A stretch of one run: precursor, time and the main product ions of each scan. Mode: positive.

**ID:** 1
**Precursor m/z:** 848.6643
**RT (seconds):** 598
848.6590  999
226.9538  346
158.9701  261
846.6454  166
845.6221  152
216.9291  97
845.5670  95
185.1231  55
589.4774  53
846.5432  53
779.5256  50
783.5276  45
844.6437  41
714.5703  40
844.5898  36
642.5429  33
184.0824  32
107.9701  30

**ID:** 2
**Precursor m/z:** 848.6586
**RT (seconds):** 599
848.6557  999
226.9500  154
846.6302  77
158.9701  77
845.6355  64
301.2141  39
713.4924  38
713.4493  34
713.5754  34
327.2304  30
647.4739  28
216.9234  27
846.4886  25
613.4935  22
844.6405  22
521.3197  21
165.0098  18
615.4807  18

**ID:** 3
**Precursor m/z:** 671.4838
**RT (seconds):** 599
603.4982  999
604.4965  367
605.5075  114
668.5427  86
549.4998  62
307.2238  61
417.2634  46
571.5010  40

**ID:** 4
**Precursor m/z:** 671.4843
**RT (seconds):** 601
603.4974  999
604.4910  366
668.5328  93
605.5051  67
135.1192  55
605.4182  51
109.1066  50
251.2276  49
341.3040  48
668.2670  47
125.1035  46
604.3326  45
395.2714  44
605.4700  43
321.2477  41
543.3286  40

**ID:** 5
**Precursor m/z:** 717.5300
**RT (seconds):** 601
717.5229  999
715.5734  468
714.5615  281
599.5044  190
599.4685  152
713.5685  139
714.5043  130
714.4491  121
435.2392  115
158.9647  112
301.2112  108
461.2833  107
577.5079  106
435.2866  100
302.2056  92
600.4942  88
714.3417  75
598.4636  73

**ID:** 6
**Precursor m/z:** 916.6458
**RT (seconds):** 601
848.6577  999
849.6664  608
850.6704  252
226.9562  172
913.6623  124
158.9626  108
870.6614  64
914.6808  54
851.6623  49
848.4562  47
846.6091  42
849.4663  42
851.5519  37
165.0243  36
135.0078  35
298.9794  33
216.9240  31
217.0815  31

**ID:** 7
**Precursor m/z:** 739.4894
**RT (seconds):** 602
603.4963  999
301.2130  477
327.2267  472
604.5031  362
604.4771  353
605.5002  210
737.5635  175
375.2354  162
736.5589  134
735.5426  130
604.4256  116
667.5248  116
285.2376  101
639.4923  96
485.3111  95
227.1188  92
221.0906  87
299.1967  87

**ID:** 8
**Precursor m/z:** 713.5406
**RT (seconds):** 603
301.2119  999
577.4734  985
642.5166  821
319.2215  637
711.5611  612
578.4787  562
589.4821  537
403.2586  466
375.2479  437
339.2741  409
109.1082  391
433.2858  373
461.2860  370
577.5365  370
432.2765  363
459.2763  345
239.1979  334
347.2512  324

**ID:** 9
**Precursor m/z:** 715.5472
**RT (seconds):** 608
713.5641  999
319.2253  220
577.4729  176
129.0595  148
375.2505  144
589.4772  140
487.3315  134
141.0213  120
461.2911  120
109.1040  114
301.2151  97
463.3045  95
571.4283  93
713.4325  85
197.0784  82
462.3037  80
291.1993  79
643.4868  78

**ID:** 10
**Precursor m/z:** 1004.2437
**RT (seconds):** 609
1004.2507  999
226.9518  266
1001.7692  88
355.0598  79
1002.6862  73
357.0513  62
299.0703  55
360.0302  53
356.0724  52
359.0260  50
937.6740  49
1000.6840  45
375.0897  39
939.6390  39
294.9384  39
225.9941  35
338.0976  35
999.7423  34

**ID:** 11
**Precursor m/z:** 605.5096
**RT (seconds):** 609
605.5125  999
603.5001  116
200.9500  76
603.4307  39
197.9888  36
336.9282  36

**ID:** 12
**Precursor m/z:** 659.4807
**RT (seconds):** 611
591.4966  999
592.4973  391
593.4953  126
589.4813  91
301.2112  67
590.4871  54
592.3883  48
591.3577  42
657.5535  30
657.4896  26
375.2424  25
302.1911  20

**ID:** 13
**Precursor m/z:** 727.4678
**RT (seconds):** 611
591.4924  999
592.4973  445
685.4213  176
686.4282  134
158.9671  81
593.4902  77
725.5243  60
591.3719  53
445.3027  42
725.6145  34
687.4345  33
686.3709  33
727.4574  32
597.4645  31
447.3113  30
592.3781  30
591.2653  30
575.5025  29

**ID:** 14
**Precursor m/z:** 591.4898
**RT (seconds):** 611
591.4932  999
589.4976  65
551.3966  62
553.4017  55

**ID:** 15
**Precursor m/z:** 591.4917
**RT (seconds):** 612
591.4858  999
589.4803  80
589.4302  59
335.2515  58
588.5445  54

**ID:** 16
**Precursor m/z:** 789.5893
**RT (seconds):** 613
789.5878  999
787.5632  444
786.5884  253
785.5876  167
213.0717  164
184.0793  106
533.3411  102
241.1083  91
719.5858  70
269.1465  67
160.0366  64
535.3508  64
785.5272  64
265.2494  64
616.4869  63
266.1263  59
163.0493  56
169.0483  54

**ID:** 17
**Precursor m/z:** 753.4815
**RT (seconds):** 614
617.5096  999
618.5149  375
158.9671  100
619.5267  66
617.3764  38
751.5618  29
753.4895  27
569.4415  23
179.0320  22
689.5386  22
617.2917  21

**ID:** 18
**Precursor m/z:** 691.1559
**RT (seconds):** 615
689.1558  999
691.1568  604
689.5352  197
689.0275  85
433.2946  80
619.4800  64
167.0720  61
523.4686  49
689.4615  47
362.0130  45
688.9456  31
285.0330  31
461.3315  31
687.5474  30
688.5099  30
461.2929  29
361.0129  27
545.3923  25

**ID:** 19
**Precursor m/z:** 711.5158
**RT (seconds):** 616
643.5256  999
644.5261  416
645.5334  162
644.4707  142
643.4297  130
327.2217  48
459.3044  41
645.4588  35
433.3076  33
327.1943  33
711.5200  29
434.2966  28
549.4743  28

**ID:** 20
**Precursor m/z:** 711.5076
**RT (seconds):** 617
643.5208  999
644.5289  450
644.4337  76
645.5206  64
459.3115  44
641.5107  31
327.2217  27
643.3096  24
401.2995  21
439.3018  21

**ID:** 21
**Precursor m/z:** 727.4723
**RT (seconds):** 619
591.4885  999
592.4999  638
685.4442  440
591.4064  233
686.4359  167
593.5101  101
313.2881  90
181.0878  82
686.3474  75
687.4313  63
571.4725  62
153.0614  61
591.3605  61
135.0016  59
158.9647  55
335.2621  46
167.0613  46
589.4794  45

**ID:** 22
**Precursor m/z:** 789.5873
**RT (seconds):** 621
789.5798  999
213.0761  459
787.5812  340
211.0601  221
785.5569  180
786.4996  149
184.0754  125
533.3438  123
786.5743  115
618.5134  107
507.3174  103
599.4963  93
618.4896  89
209.0444  86
195.0752  82
241.0126  81
505.3138  74
255.1333  71

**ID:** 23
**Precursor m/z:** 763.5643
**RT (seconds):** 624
763.5707  999
241.1095  314
213.0737  233
761.5612  208
535.3667  172
693.5475  146
507.3296  139
184.0797  137
759.5511  93
760.5801  91
551.4597  87
329.2417  80
191.0703  77
631.4986  73
242.1135  72
508.3162  70
313.2553  69
210.9923  63

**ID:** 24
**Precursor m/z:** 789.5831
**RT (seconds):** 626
789.5827  999
241.1092  363
213.0756  349
787.5699  212
507.3413  137
211.0572  132
533.3535  105
785.5873  89
533.3320  85
508.3362  82
184.0827  76
184.0543  68
535.3850  68
577.5012  61
717.6171  61
786.5632  61
550.4893  60
226.9499  60

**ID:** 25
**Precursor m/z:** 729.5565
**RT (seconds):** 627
729.5639  999
591.4884  428
592.4999  349
727.5435  272
181.0860  230
685.4231  127
475.3280  123
571.4678  116
476.3540  106
686.4315  104
448.3094  98
473.3105  97
501.3258  95
158.9658  94
447.3083  86
179.0700  84
599.5153  82
549.4783  80

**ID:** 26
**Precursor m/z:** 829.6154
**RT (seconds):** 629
829.6223  999
827.6025  461
253.1033  196
227.0844  175
825.5936  164
545.3467  148
251.0823  131
690.5553  123
693.5360  112
826.5760  112
339.2943  106
253.0742  102
547.3640  102
591.5089  98
573.3677  95
254.1056  92
826.6213  92
604.3874  91

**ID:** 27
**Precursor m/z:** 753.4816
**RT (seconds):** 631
617.5122  999
618.5042  343
619.5130  152
750.5906  102
158.9670  85
617.3588  78
95.0924  76
618.4320  65
500.3330  65
710.3641  59
445.2674  57
499.3431  53
501.2878  53
475.2812  52
625.5267  52
256.2520  48
331.2061  48
482.2763  48

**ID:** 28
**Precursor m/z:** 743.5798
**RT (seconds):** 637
743.5840  999
741.5881  349
195.1008  310
605.5072  167
461.3217  163
606.5095  135
200.9554  127
617.4946  109
549.4861  102
226.9481  85
439.3509  81
265.2475  77
462.3182  69
465.3368  68
489.3168  67
515.3688  67
330.2522  66
741.4862  63

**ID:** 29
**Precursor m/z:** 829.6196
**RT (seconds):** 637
829.6195  999
253.1130  416
827.5760  230
827.6177  209
226.9566  190
255.1222  174
547.3672  138
573.3659  128
826.6396  114
575.3981  113
216.9235  101
225.0570  97
251.0929  91
545.3459  87
255.0796  82
549.3214  80
772.6154  71
236.9978  66

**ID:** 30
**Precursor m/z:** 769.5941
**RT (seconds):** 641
226.9515  999
769.5909  584
767.5829  180
158.9659  179
631.5182  166
362.9311  159
294.9343  146
632.5412  143
487.3362  121
226.8911  90
515.3853  85
191.0652  71
701.5635  69
107.0953  63
617.4643  62
223.1011  61
625.4773  61
146.9833  58

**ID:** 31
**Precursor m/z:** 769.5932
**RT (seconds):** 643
226.9536  999
769.5920  645
631.5116  242
767.5627  232
632.5358  175
158.9661  156
362.9177  124
195.0957  100
489.3444  84
294.9509  76
430.9100  76
515.3700  72
766.5278  71
273.1860  65
162.0546  65
219.1062  59
487.3251  56
195.0661  54

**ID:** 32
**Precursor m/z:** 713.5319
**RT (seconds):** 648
645.5433  999
646.5444  452
647.5475  105
646.4133  37
643.5261  33
301.2091  32
645.3710  26
645.6451  25
461.3233  22
645.3168  21

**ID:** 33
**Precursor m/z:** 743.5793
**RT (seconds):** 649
743.5790  999
461.3199  183
741.5560  177
487.3318  157
167.0716  140
741.6086  109
577.5071  96
439.3325  95
191.0706  93
599.4872  88
465.3624  87
169.0536  86
619.5190  82
485.3202  77
671.5614  72
169.0256  70
463.3399  69
466.3577  69

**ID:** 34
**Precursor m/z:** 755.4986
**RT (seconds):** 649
619.5234  999
620.5305  431
158.9662  100
617.5214  76
183.0638  75
621.5436  62
223.0879  51
621.4805  47
753.6106  47
625.5209  45
711.3824  42
619.3425  41
619.3817  40
476.3744  39
291.1950  38
380.9168  37
383.2018  36
109.1084  35

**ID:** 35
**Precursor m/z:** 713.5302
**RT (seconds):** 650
645.5422  999
646.5423  399
647.5463  125
646.4491  51
355.2502  28
643.5206  27
137.0221  25
645.3065  24
301.2130  21
648.5068  20

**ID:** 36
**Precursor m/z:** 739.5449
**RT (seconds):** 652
671.5567  999
672.5652  433
673.5654  151
672.3804  61
672.4548  52
191.0730  46
735.5418  44
736.5801  39
737.5630  38
605.5165  35
127.0675  34
674.4902  34
671.3766  33
219.0783  31

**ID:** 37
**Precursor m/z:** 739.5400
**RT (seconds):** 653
671.5543  999
672.5604  459
673.5682  127
671.4099  70
674.4651  37
671.3556  36
327.2258  31
673.4906  30
674.5768  28
461.2578  26
355.2565  24
485.3136  23
737.5762  22
319.2164  22
669.5282  21
672.3845  21
343.2120  21
361.2527  20

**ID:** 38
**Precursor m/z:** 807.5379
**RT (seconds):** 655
671.5590  999
672.5568  547
805.6204  242
803.5963  144
804.5812  132
805.5662  128
158.9727  117
673.5574  113
227.0821  85
804.6710  69
195.0686  65
735.5948  59
255.1190  57
226.9530  55
521.3306  51
191.0286  49
135.1169  44
547.3638  43

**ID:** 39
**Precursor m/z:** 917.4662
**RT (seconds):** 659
226.9505  999
158.9678  466
915.6651  119
913.7197  110
294.9406  109
914.7163  78
227.9527  74
158.9366  51
645.5449  50
343.1883  37
851.6689  37
631.4427  31
365.2265  29
228.9573  27
144.0833  27
233.1165  27
222.1924  26
783.5193  26

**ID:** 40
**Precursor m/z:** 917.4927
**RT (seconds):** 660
226.9511  999
158.9676  329
915.7168  128
913.6747  83
294.9371  79
159.9738  45
914.6851  43
227.9605  39
619.4978  37
915.6150  36
851.6810  35
850.6831  34
669.4579  33
914.7427  33
645.5153  32
845.6519  31
337.1646  28
618.4789  28

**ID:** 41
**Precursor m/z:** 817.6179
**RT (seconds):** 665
817.6177  999
241.1051  416
535.3650  153
561.3789  147
269.1293  131
267.1151  126
295.1451  117
815.6564  116
814.6283  107
213.0764  103
815.5556  102
226.9445  98
747.5790  89
239.0754  88
561.3379  88
563.3915  85
184.0729  84
535.3113  68

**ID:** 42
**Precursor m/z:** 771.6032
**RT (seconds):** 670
226.9523  999
771.6075  642
158.9714  262
195.0968  189
633.5493  166
519.3708  140
769.5944  139
362.9393  123
769.5263  103
294.9349  95
634.5535  94
490.3144  89
515.3741  86
111.1461  83
577.5167  79
197.0829  74
517.3467  74
227.9588  74

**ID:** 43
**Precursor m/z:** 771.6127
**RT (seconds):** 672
226.9524  999
771.6187  468
158.9699  181
769.5985  118
633.5100  89
634.5552  60
489.3534  59
141.0204  56
633.5563  54
294.9438  53
769.4929  52
362.9383  51
632.5404  51
633.6542  51
151.1533  47
226.8615  44
375.2880  44
535.1687  44

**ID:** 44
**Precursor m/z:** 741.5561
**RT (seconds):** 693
673.5731  999
670.6059  372
674.5673  270
671.6015  198
226.9556  125
672.6068  99
670.5179  95
675.5705  85
675.5408  80
336.9197  75
676.5787  59
299.0558  57
347.2243  57
673.4465  55
439.3315  54
739.2533  50
232.9711  49

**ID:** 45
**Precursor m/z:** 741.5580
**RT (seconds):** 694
673.5738  999
674.5736  552
675.5753  141
671.6223  88
670.6121  61
674.4158  59
673.4391  46
672.6306  43
673.3855  36
676.5632  31
301.2038  30
383.3029  28
738.5512  25
676.6270  25
318.1440  24
677.5145  24
672.5336  22
265.9560  22

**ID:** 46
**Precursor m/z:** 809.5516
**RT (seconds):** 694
673.5747  999
674.5784  409
675.5876  145
158.9611  105
673.4456  93
670.6136  91
806.5833  74
806.6296  49
184.0720  47
671.6131  43
807.6133  39
195.0635  37
291.1796  37
674.4440  37
671.5292  34
673.3518  33
158.9381  33
527.3591  32

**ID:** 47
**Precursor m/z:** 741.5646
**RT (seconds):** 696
673.5759  999
674.5802  480
675.5752  126
670.6111  39
674.4146  33
671.5546  22
457.3189  21

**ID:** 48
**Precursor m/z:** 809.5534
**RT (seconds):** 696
673.5764  999
674.5753  577
675.5845  123
158.9687  50
673.3990  41
226.9503  40
184.0741  34
624.5785  32
674.4457  30
805.6494  28
670.6197  28
671.6431  23
675.4982  23
162.9641  21
241.0861  21
675.4040  20

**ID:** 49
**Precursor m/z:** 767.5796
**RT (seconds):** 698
699.5944  999
700.5939  455
701.6057  151
699.4520  144
362.9215  84
226.9432  76
700.4537  56
294.9387  52
111.1247  50
372.2462  50
255.1111  46
764.6336  46
697.5761  45
700.3715  45
763.6127  45
329.2303  43

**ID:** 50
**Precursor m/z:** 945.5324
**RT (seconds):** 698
226.9543  999
158.9670  367
294.9456  107
943.7290  81
942.7407  59
941.7405  46
226.8938  33
159.9720  33
228.9608  33
673.5886  32
294.9039  28
875.6796  26
941.6337  26
324.2152  24
160.9685  23
941.6982  23
340.2197  23
661.4601  23

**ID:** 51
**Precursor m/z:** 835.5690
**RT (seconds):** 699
699.5873  999
700.5943  479
833.6184  258
226.9534  202
832.6369  99
701.5633  95
158.9646  63
430.9243  63
700.4295  61
701.6191  61
294.9373  59
362.9167  57
831.6630  53
700.4968  53
195.0602  45
499.2954  45
831.4396  45

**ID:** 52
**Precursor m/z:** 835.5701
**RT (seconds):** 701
699.5857  999
700.5939  886
226.9520  518
701.6155  235
832.6362  198
831.6104  137
833.6574  136
362.9229  117
700.4946  103
700.4538  82
227.9674  75
291.2032  71
327.9225  70
158.9672  69
764.6445  66
700.3519  65
294.9279  64
419.2815  63

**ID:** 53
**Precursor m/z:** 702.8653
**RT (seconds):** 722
226.9532  999
158.9682  348
294.9344  133
335.2117  77
362.9293  76
162.0571  60
228.9577  36
200.9512  36
159.9611  33
227.9573  31
179.1742  28
176.9821  27
373.2374  26
431.9161  26

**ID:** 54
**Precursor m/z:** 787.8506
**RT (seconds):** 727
226.9540  999
184.0744  779
243.9416  343
158.9698  172
362.9264  127
185.0730  96
294.9389  96
430.9117  93
379.9219  90
158.9441  84
447.9000  73
427.3101  64
785.5540  63
244.9497  61
294.9084  60
242.9369  51
244.9751  51
670.6993  51

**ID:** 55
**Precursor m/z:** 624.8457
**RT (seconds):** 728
622.0306  999
623.0349  212
226.9559  164
540.0161  138
200.9566  96
216.9207  89
477.9817  69
475.9774  58
393.9736  50
413.9821  46
558.0130  46
158.9680  42
541.0228  36
415.9764  35
289.9301  33
455.9917  31
557.9792  31
560.2664  30

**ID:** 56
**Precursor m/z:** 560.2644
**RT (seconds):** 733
560.2624  999
226.9547  110
158.9689  63
216.9248  42
218.9178  33
289.9105  15
558.2297  13
420.8828  12
227.9673  10
352.8931  8
221.9198  7
422.8853  6
172.0086  6
158.9176  6
298.9117  6
315.8639  6
284.9056  5

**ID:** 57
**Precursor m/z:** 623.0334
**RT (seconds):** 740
540.0038  999
623.0295  837
477.9872  460
558.0153  356
475.9920  272
393.9702  263
413.9779  254
541.0118  214
455.9896  214
415.9739  200
351.9654  136
331.9547  109
457.9850  93
289.9459  86
291.9312  77
287.9475  70
248.9818  68
333.9411  63

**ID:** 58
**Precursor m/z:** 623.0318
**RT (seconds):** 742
540.0034  999
623.0319  900
477.9901  373
558.0150  271
475.9934  232
331.9543  212
393.9670  199
413.9740  194
455.9896  191
415.9726  140
541.0037  110
457.9837  101
391.9571  73
395.9690  71
353.9538  70
351.9602  67
287.9489  63
289.9522  61

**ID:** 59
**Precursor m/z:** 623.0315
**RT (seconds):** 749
540.0068  999
623.0322  980
477.9874  387
558.0186  304
393.9723  263
475.9935  222
455.9853  201
413.9753  174
415.9732  130
331.9554  121
541.0038  116
351.9576  89
289.9438  68
353.9578  59
125.9947  54
290.9295  53
352.9464  53
395.9721  51

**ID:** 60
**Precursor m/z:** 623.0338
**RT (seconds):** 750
540.0082  999
623.0340  919
477.9893  384
558.0175  374
393.9708  218
475.9967  214
455.9868  174
413.9774  157
541.0120  145
415.9709  128
351.9581  110
331.9557  105
457.9792  84
289.9457  57
373.9665  51
287.9457  49
291.9416  48
290.9281  42

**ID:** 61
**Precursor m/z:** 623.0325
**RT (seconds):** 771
540.0059  999
623.0316  863
477.9895  368
558.0177  316
393.9716  245
475.9930  240
455.9873  197
415.9700  154
413.9773  144
331.9533  124
541.0121  106
351.9594  104
289.9458  89
457.9835  68
373.9665  49
353.9533  47
395.9676  45
274.9351  42

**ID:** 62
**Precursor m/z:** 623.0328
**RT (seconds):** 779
540.0056  999
623.0316  936
477.9903  407
558.0195  366
475.9940  231
455.9865  207
393.9697  206
413.9785  163
331.9547  156
415.9695  150
541.0059  140
289.9425  76
351.9605  69
457.9831  63
329.9562  55
353.9573  55
287.9477  54
478.9868  44

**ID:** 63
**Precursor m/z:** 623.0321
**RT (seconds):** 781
540.0058  999
623.0316  893
477.9897  375
558.0182  321
475.9941  240
393.9716  235
455.9855  198
541.0065  128
413.9778  125
331.9551  120
415.9710  119
351.9608  84
289.9418  67
457.9841  64
559.0215  58
290.9290  55
269.9392  50
125.9963  50

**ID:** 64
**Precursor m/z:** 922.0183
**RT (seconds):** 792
922.0192  999
301.1430  151
302.1309  46
474.4350  46
169.0209  38
644.9803  38

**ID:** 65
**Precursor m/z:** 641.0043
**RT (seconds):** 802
602.0288  999
602.9922  159
603.0317  131
391.2657  130
582.0075  109

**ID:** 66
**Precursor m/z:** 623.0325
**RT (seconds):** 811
540.0056  999
623.0320  952
477.9903  420
558.0189  366
475.9938  223
393.9684  208
455.9881  207
413.9800  176
415.9726  142
541.0092  125
331.9536  122
289.9454  86
457.9824  75
351.9587  74
373.9629  68
287.9485  55
478.9887  54
291.9397  48

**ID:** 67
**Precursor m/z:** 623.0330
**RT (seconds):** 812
540.0071  999
623.0331  832
477.9885  372
558.0194  338
393.9686  237
475.9940  215
455.9857  199
413.9765  152
415.9731  140
541.0043  126
331.9559  126
351.9618  114
289.9453  77
457.9843  69
353.9565  60
478.9813  59
373.9685  54
329.9587  47

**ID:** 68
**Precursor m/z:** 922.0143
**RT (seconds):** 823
789.9523  999
301.1297  959
302.0574  588
302.1545  572

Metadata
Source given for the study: animalia
Mass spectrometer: maXis
Preparation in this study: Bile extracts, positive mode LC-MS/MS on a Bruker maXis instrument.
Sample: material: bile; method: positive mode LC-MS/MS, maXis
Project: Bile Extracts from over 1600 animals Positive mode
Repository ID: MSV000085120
